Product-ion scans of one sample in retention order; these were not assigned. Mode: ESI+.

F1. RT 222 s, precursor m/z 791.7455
major [>10%] at m/z 84.0435, 129.1035, 130.1049, 145.0479, 147.0751, 177.0527, 183.1485, 190.0533, 213.0889, 226.1212, 240.1360, 244.1333, 257.1219, 258.1084, 275.1351, 368.1993, 373.1717, 403.2322.

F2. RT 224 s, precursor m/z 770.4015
major [>10%] at m/z 84.0834, 129.1017, 157.0970, 175.0351, 199.1283, 207.0635, 209.0900, 212.0965, 230.1133, 244.1292, 257.1280, 258.1153, 301.0700, 325.1904, 369.1131, 409.0821, 463.1268, 651.1622.

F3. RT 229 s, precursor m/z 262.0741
major [>10%] at m/z 84.0443, 86.0039, 170.0799, 171.0848.
minor [<10%] at m/z 85.0095, 94.0638, 98.0594, 101.0023, 110.0559, 112.0195, 113.0054, 115.0190, 128.0552, 129.0229, 138.0384, 156.0494, 172.0491, 176.0273.

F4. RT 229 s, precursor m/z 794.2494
major [>10%] at m/z 129.1016, 130.1001, 147.0750, 169.1352, 183.1454, 184.1067, 195.0727, 209.0953, 211.1431, 213.0877, 226.1173, 230.1110, 240.1331, 244.1260, 300.1837, 313.1632, 344.1157, 585.2445.

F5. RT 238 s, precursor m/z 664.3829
major [>10%] at m/z 147.1111, 187.0685, 199.1793, 227.1745, 228.1785, 284.1955, 300.1535, 385.2435, 413.2375, 414.2393, 488.2784, 498.3245, 526.3249, 664.3832.
minor [<10%] at m/z 86.0966, 200.1820, 478.2315, 658.3835.

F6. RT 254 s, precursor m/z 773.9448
major [>10%] at m/z 462.2688, 480.2792, 481.2827, 498.2894.
minor [<10%] at m/z 126.0216, 337.2534, 355.2638, 463.2717, 482.2821, 483.2802, 499.2927, 516.3007.

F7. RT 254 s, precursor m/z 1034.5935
major [>10%] at m/z 462.2681, 480.2781, 481.2812, 498.2892.
minor [<10%] at m/z 126.0221, 463.2714, 482.2798, 483.2820, 499.2923, 500.2909, 516.2994, 517.3043, 1031.5928, 1032.5969.

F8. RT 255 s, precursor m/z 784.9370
major [>10%] at m/z 462.2635, 480.2776, 481.2789, 482.2806, 498.2878, 516.2979, 538.2796, 539.2909.
minor [<10%] at m/z 126.0226, 355.2694, 463.2616, 464.2711, 499.2990, 500.2938, 517.2966, 533.3235, 540.2719, 541.2953.

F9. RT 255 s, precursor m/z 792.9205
major [>10%] at m/z 462.2670, 480.2790, 481.2837, 482.2794, 498.2905, 538.2864.
minor [<10%] at m/z 126.0196, 337.2505, 355.2524, 463.2715, 464.2636, 480.2174, 500.2242, 500.3050, 516.2675, 516.3076, 533.3242, 554.2531.

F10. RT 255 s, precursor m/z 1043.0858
major [>10%] at m/z 480.2794, 481.2791, 482.2831, 498.2870, 499.2886, 516.3002, 517.3006, 538.2833, 539.2896, 1031.5911, 1032.5951, 1033.5914.
minor [<10%] at m/z 226.1172, 462.2727, 500.2901, 518.3065, 532.2944, 1034.5991.

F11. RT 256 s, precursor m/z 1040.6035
major [>10%] at m/z 462.2708, 480.2788, 481.2814, 498.2912, 499.2927, 516.3015, 517.3001, 533.3195, 538.2798, 539.2838, 1031.5912, 1032.5900, 1033.6008.
minor [<10%] at m/z 482.2304, 482.2781, 500.2952, 518.3008, 538.2227.

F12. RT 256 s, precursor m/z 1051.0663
major [>10%] at m/z 352.1023, 462.2618, 480.2779, 481.2892, 498.2929, 499.2936, 516.3026, 517.3012, 533.3298, 538.2853, 539.2891, 1031.5922, 1032.5804.
minor [<10%] at m/z 463.2784, 482.2513, 539.2555, 669.1953, 1033.6146.

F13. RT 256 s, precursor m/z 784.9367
major [>10%] at m/z 462.2646, 463.2766, 480.2748, 481.2778, 498.2897, 516.2997, 538.2815, 539.2825, 540.2776.
minor [<10%] at m/z 337.2479, 450.2666, 464.2697, 482.2803, 499.2909, 500.2962, 517.3025, 520.2737, 533.3182.

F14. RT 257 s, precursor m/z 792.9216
major [>10%] at m/z 462.2667, 480.2793, 481.2815, 498.2825, 499.2858, 538.2869.
minor [<10%] at m/z 126.0192, 207.1271, 302.6821, 337.2584, 345.2104, 355.2624, 463.2817, 482.2808, 498.2404, 500.2871, 517.3015, 539.2811.

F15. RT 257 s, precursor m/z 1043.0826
major [>10%] at m/z 480.2764, 481.2788, 498.2836, 516.2960, 517.2993, 538.2794, 539.2844, 1031.5914, 1032.5875, 1033.5923.
minor [<10%] at m/z 204.0823, 462.2593, 482.2800, 499.2931, 532.2903, 540.2785, 1034.5789, 1034.6151.

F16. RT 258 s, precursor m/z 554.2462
major [>10%] at m/z 337.2476, 355.2610, 500.2163, 518.2221, 536.2382, 537.2227, 554.2446.
minor [<10%] at m/z 126.0240, 147.9996, 161.1311, 163.9767, 177.1272, 183.1085, 211.1338, 274.1043, 462.2608, 480.2792, 538.2455.

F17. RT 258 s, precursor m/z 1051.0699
major [>10%] at m/z 462.2686, 480.2784, 481.2802, 482.2805, 498.2870, 499.3091, 514.2858, 516.2985, 517.2952, 532.2975, 538.2801, 539.2679, 1031.5914, 1032.5945, 1033.5862.
minor [<10%] at m/z 244.1332, 496.2771, 533.3235.

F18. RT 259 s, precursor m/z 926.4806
major [>10%] at m/z 177.0512, 235.1422, 265.1596, 411.1908, 412.1920.
minor [<10%] at m/z 101.0773, 120.0789, 145.0307, 177.0256, 197.1270, 217.1306, 226.1143, 236.1592, 462.2651, 462.2848, 480.2795, 910.4281, 923.0229.

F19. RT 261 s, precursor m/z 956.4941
major [>10%] at m/z 177.0543, 265.1549, 441.2039, 442.2082.
minor [<10%] at m/z 178.0565, 266.1577, 267.1660, 291.1333, 443.2066.

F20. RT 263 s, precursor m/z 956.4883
major [>10%] at m/z 162.0536, 177.0541, 178.0563, 226.1221, 265.1537, 266.1565, 291.1287, 441.2006, 442.2045.
minor [<10%] at m/z 208.0620, 217.1322, 243.1451, 334.0907, 339.2060, 341.2037, 443.2049, 536.2617, 539.2838.

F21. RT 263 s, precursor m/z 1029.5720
major [>10%] at m/z 226.1175, 462.2729, 480.2755, 481.2821, 496.2706, 497.2766, 498.2852, 499.2932, 514.2891, 515.2900, 516.3084.
minor [<10%] at m/z 441.2017, 478.2588, 481.2346, 517.2926, 518.3102, 520.2688, 1027.5542.

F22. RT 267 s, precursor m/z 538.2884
major [>10%] at m/z 110.0714, 148.0043, 150.0015, 225.1290, 395.2607, 411.2461.
minor [<10%] at m/z 138.0625, 149.0098, 238.0739, 257.1577, 269.1671, 393.2411, 502.2172, 518.2628, 520.2516, 520.2881, 521.2975, 536.2399.

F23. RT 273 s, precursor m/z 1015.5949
major [>10%] at m/z 462.2679, 463.2710, 464.2798, 480.2781, 481.2812, 498.2896, 499.2900, 516.3001.
minor [<10%] at m/z 337.2549, 338.2570, 354.1717, 465.2833, 482.2854, 500.2905, 517.3024, 1015.5961.

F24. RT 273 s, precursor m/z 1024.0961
major [>10%] at m/z 462.2686, 480.2766, 498.2880, 499.2869, 500.2940, 516.2977, 517.3035, 1015.5997, 1016.6031, 1017.5978.
minor [<10%] at m/z 354.1707, 463.2654, 481.2821, 482.2776, 498.1921, 498.2270, 518.3076, 1011.5579.

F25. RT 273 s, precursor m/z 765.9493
major [>10%] at m/z 337.2520, 462.2661, 463.2693, 464.2736, 480.2785, 481.2782, 498.2908, 499.2909, 500.2885, 516.2967, 517.3003.
minor [<10%] at m/z 203.1034, 319.2435, 338.2577, 465.2686, 482.2766, 498.2041, 518.2952.

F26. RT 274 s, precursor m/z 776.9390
major [>10%] at m/z 337.2516, 462.2672, 463.2701, 480.2782, 481.2804, 498.2883, 499.2906, 516.2988, 517.3032.
minor [<10%] at m/z 338.2534, 464.2682, 482.2796, 500.2904, 518.3015, 538.2789.

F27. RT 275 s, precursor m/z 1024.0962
major [>10%] at m/z 226.1167, 339.1995, 462.2682, 463.2643, 464.2698, 480.2769, 481.2773, 498.2882, 499.2918, 516.2946, 517.2954, 518.3009, 1015.5951, 1016.5985, 1017.5881.
minor [<10%] at m/z 338.2453, 354.1797, 482.2834.

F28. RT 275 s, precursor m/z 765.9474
major [>10%] at m/z 337.2578, 462.2646, 463.2703, 464.2799, 480.2767, 481.2818, 498.2862, 499.2813, 516.2972, 517.3055.
minor [<10%] at m/z 162.0616, 279.1371, 338.2611, 465.2729, 482.2807, 500.2855, 517.2445, 518.2963.

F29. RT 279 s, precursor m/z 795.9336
major [>10%] at m/z 337.2505, 462.2638, 463.2718, 464.2680, 480.2781, 481.2809, 498.2893, 499.2863, 516.2999, 517.2993, 520.2529, 538.2769, 539.2823, 540.2726, 560.2663.
minor [<10%] at m/z 213.1255, 515.1684, 533.3376.

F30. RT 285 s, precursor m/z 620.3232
major [>10%] at m/z 331.9509, 393.9657, 413.9756, 415.9724, 455.9833, 475.9969, 477.9872, 540.0044, 541.0105, 558.0151.
minor [<10%] at m/z 125.9894, 269.9362, 289.9423, 333.9489, 351.9558, 353.9570, 395.9622, 457.9942.

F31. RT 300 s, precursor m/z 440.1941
major [>10%] at m/z 145.0292, 177.0538, 178.0587, 308.0650.
minor [<10%] at m/z 115.0370, 124.9897, 147.0460, 149.0607, 185.1322, 187.0363, 195.0741, 295.0999, 325.1200, 351.0903, 352.1011, 422.1542, 438.2897, 440.1913.

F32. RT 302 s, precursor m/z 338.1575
major [>10%] at m/z 117.0331, 134.0359, 144.0793, 145.0282, 149.0589, 177.0541.
minor [<10%] at m/z 89.0364, 90.0417, 95.0893, 106.0375, 117.0717, 135.0423, 143.0868, 146.0308, 150.0648, 163.0395, 178.0558, 186.0516.

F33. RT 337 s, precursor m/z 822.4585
major [>10%] at m/z 258.1068, 480.3474, 481.3563.
minor [<10%] at m/z 84.0432, 104.1045, 111.0933, 135.1118, 163.0123, 184.0669, 195.0865, 248.1481, 259.1196, 279.1359, 295.1625, 351.9206, 352.2575, 453.3631, 741.8732.

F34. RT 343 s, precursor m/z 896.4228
major [>10%] at m/z 152.0716, 410.2671, 488.2778, 489.2825, 518.2899, 536.2977.
minor [<10%] at m/z 140.0713, 177.0563, 188.0923, 276.0628, 294.0692, 412.2854, 490.2993, 519.2908, 537.3098, 572.3098, 698.3368, 896.4269.

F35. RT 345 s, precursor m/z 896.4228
major [>10%] at m/z 152.0708, 188.0881, 276.0616, 294.0796, 410.2612, 488.2774, 489.2771, 518.2871, 536.2991.
minor [<10%] at m/z 153.0744, 170.0824, 184.0782, 220.0461, 411.2708, 490.2908, 519.3026, 555.2996, 698.3404.

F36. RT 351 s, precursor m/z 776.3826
major [>10%] at m/z 122.0596, 152.0701, 220.0356, 311.2578, 312.2592, 350.1472, 512.2840, 530.2858, 531.2935, 560.3066, 578.3064.
minor [<10%] at m/z 134.0606, 170.0817, 188.0878, 268.0627, 294.0714, 579.3181, 740.3669.

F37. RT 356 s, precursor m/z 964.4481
major [>10%] at m/z 152.0685, 337.2744, 478.2890, 556.3035, 557.3066, 586.3111, 604.3268, 605.3337.
minor [<10%] at m/z 220.0366, 338.2765, 538.2929, 558.3102, 587.3167, 622.3414, 640.3450, 766.3718, 946.4391, 964.4494.

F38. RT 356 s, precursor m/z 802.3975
major [>10%] at m/z 220.0389, 337.2737, 338.2786.
minor [<10%] at m/z 152.0722, 188.0952, 221.0382, 250.0488, 268.0545, 286.0665, 339.2744, 350.1422, 430.1079, 448.1198, 466.1361, 556.3032, 586.3121, 604.3278, 802.3911.

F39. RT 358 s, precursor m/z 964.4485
major [>10%] at m/z 152.0697, 337.2701, 478.2890, 538.2877, 556.3002, 557.3080, 558.3140, 586.3140, 604.3234.
minor [<10%] at m/z 170.0855, 338.2711, 587.3144, 605.3354, 622.3303, 623.3440, 802.3860, 946.4425, 964.4572.

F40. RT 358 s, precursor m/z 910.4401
major [>10%] at m/z 152.0705, 424.2781, 502.2940, 503.2995, 532.2995, 550.3191.
minor [<10%] at m/z 122.0622, 170.0860, 206.1061, 276.0606, 294.0783, 306.0787, 504.3083, 533.2977, 551.3335, 568.3276, 712.3741, 910.4425.

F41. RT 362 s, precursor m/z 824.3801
major [>10%] at m/z 152.0691, 337.2760, 361.2722, 390.1372, 391.1364, 408.1443, 439.2311, 457.2340, 500.2771, 501.2820, 542.2911, 556.2999, 558.2338, 580.3070, 626.2974, 824.3765.
minor [<10%] at m/z 329.0789, 557.3040.

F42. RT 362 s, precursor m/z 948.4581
major [>10%] at m/z 152.0705, 294.0751, 462.2975, 540.3089, 541.3094, 542.3215, 570.3210, 588.3279, 948.4572.
minor [<10%] at m/z 153.0734, 220.0364, 324.0763, 463.2992, 478.3012, 571.3147, 589.3337, 624.3339, 912.4321.

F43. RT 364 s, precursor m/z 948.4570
major [>10%] at m/z 104.1084, 462.3016, 468.3083, 469.3126, 490.2876, 540.3116, 541.3154, 542.3235, 570.3226, 571.3321, 588.3408.
minor [<10%] at m/z 136.0771, 184.0680, 478.3360, 480.2966, 571.2728, 589.3414, 935.6094.

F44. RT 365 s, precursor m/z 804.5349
major [>10%] at m/z 104.1068, 337.2747, 431.2195, 490.2905, 491.2948, 556.3014.
minor [<10%] at m/z 105.1095, 152.0717, 220.0351, 294.0700, 338.2743, 432.2192, 492.2962, 538.2942, 557.3088, 586.3092, 802.3906.

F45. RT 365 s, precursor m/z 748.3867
major [>10%] at m/z 122.0583, 152.0692, 188.0926, 220.0369, 276.0627, 437.1897, 502.2908, 503.2959, 532.3032.
minor [<10%] at m/z 134.0583, 140.0683, 170.0844, 350.1424, 424.2788, 504.3055, 533.3136, 550.3131, 712.3715.

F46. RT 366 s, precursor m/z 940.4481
major [>10%] at m/z 152.0702, 313.2727, 454.2898, 532.3010, 533.3038, 562.3101, 580.3217, 940.4459.
minor [<10%] at m/z 220.0354, 314.2755, 514.2928, 534.3048, 563.3157, 581.3243, 598.3314, 616.3414, 742.3762, 778.3935.

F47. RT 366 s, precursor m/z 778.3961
major [>10%] at m/z 220.0364, 313.2730, 314.2762, 532.3029.
minor [<10%] at m/z 142.0247, 152.0712, 221.0383, 250.0491, 268.0571, 286.0697, 315.2831, 430.1055, 533.3035, 580.3224.

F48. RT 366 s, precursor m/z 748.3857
major [>10%] at m/z 140.0680, 152.0706, 220.0368, 276.0623, 502.2919, 503.2958, 532.3079.
minor [<10%] at m/z 122.0592, 141.0696, 181.0276, 184.0754, 188.0925, 277.0681, 424.2801, 437.1944, 504.3004, 550.3159, 712.3524.

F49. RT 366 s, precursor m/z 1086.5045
major [>10%] at m/z 152.0696, 294.0680, 438.3008, 516.3070, 517.3045, 546.3170, 547.3162, 564.3231, 565.3309, 600.3540, 762.4066, 1086.5004.
minor [<10%] at m/z 170.0777, 546.2518, 582.3532, 726.3835, 763.4031, 1068.5378.

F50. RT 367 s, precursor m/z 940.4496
major [>10%] at m/z 152.0683, 313.2722, 454.2942, 532.3028, 533.3066, 562.3135, 580.3263.
minor [<10%] at m/z 206.1005, 220.0367, 314.2730, 514.2964, 534.3062, 544.3014, 563.3139, 598.3353, 616.3412, 922.4366, 940.4501.

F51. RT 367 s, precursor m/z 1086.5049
major [>10%] at m/z 152.0703, 294.0757, 438.2949, 516.3086, 517.3096, 546.3208, 564.3300, 565.3301, 582.3384, 600.3495, 1086.5051.
minor [<10%] at m/z 342.0943, 439.2902, 518.3171, 547.3167, 726.3675, 744.4003, 745.3912.

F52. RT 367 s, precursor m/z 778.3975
major [>10%] at m/z 220.0367, 311.2576, 313.2732, 314.2769, 532.3040.
minor [<10%] at m/z 152.0680, 188.0904, 220.0022, 221.0420, 250.0500, 268.0577, 286.0729, 466.1383, 530.2764, 531.2991, 533.3138, 580.3321, 778.3950.

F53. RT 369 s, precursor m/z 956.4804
major [>10%] at m/z 104.1043, 184.0698, 216.0602, 294.0756, 295.0791, 324.0847, 342.0986, 378.1208, 438.2925, 506.3315, 516.3083, 517.3030, 518.3211, 540.3028, 702.2224, 703.2245, 924.4460.
minor [<10%] at m/z 410.2617.

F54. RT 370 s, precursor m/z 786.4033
major [>10%] at m/z 122.0608, 140.0714, 152.0697, 276.0643, 540.3080, 541.3106, 570.3157.
minor [<10%] at m/z 134.0596, 170.0770, 188.0896, 220.0394, 294.0725, 350.1406, 462.2974, 542.3177, 552.3049, 571.3268, 588.3306.

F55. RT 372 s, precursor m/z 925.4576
major [>10%] at m/z 152.0701, 438.2957, 516.3077, 517.3116, 546.3205, 564.3294.
minor [<10%] at m/z 170.0791, 188.0898, 294.0728, 439.2986, 518.3151, 547.3221, 565.3314, 582.3421, 600.3486, 726.3851, 762.4031, 888.4371.

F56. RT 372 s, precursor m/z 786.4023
major [>10%] at m/z 104.1055, 220.0360, 417.2394, 418.2402, 476.3111, 477.3078, 540.3102, 541.3113.
minor [<10%] at m/z 140.0654, 152.0641, 276.0635, 280.2668, 417.1763, 462.3070, 522.2786, 542.3223, 570.3253, 588.3323.

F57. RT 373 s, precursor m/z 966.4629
major [>10%] at m/z 152.0696, 339.2898, 480.3101, 558.3156, 559.3208, 588.3282, 606.3373, 966.4642.
minor [<10%] at m/z 340.2969, 516.3010, 540.3033, 560.3306, 589.3322, 607.3430, 624.3468, 642.3644, 768.3901, 804.4068.

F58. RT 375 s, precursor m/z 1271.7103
major [>10%] at m/z 452.3128, 494.3255, 495.3310.
minor [<10%] at m/z 104.1078, 141.0611, 212.1410, 453.3156, 482.3374, 495.2576, 496.3344, 516.3046, 517.2953, 540.1748, 541.1914, 707.3547, 744.0629, 764.3914, 837.4825.

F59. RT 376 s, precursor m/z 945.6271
major [>10%] at m/z 104.1068, 184.0712, 452.3121, 453.3186, 454.3250, 494.3226, 495.3260, 945.6348.
minor [<10%] at m/z 185.0761, 240.1149, 474.2978, 476.3174, 494.2113, 496.3342, 516.3098, 555.4205.

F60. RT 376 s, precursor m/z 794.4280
major [>10%] at m/z 152.0703, 216.0646, 294.0733, 295.0762, 324.0825, 342.0911, 504.1470, 516.3076, 522.1593, 540.1730.
minor [<10%] at m/z 140.0703, 276.0585, 337.2701, 360.1075, 474.2924, 517.3114, 546.3210, 564.3297.

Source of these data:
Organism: Mus musculus
Instrument: maXis
Material: stomach
Method: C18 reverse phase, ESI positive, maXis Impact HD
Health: healthy
Extract: methanol-water (7:3)
Background: antibiotic treated (ampicillin, vancomycin, neomycin, metronidazole)
Treatment: gavage of Glycocholic acid
Project: Antibiotic Mice All Tissue
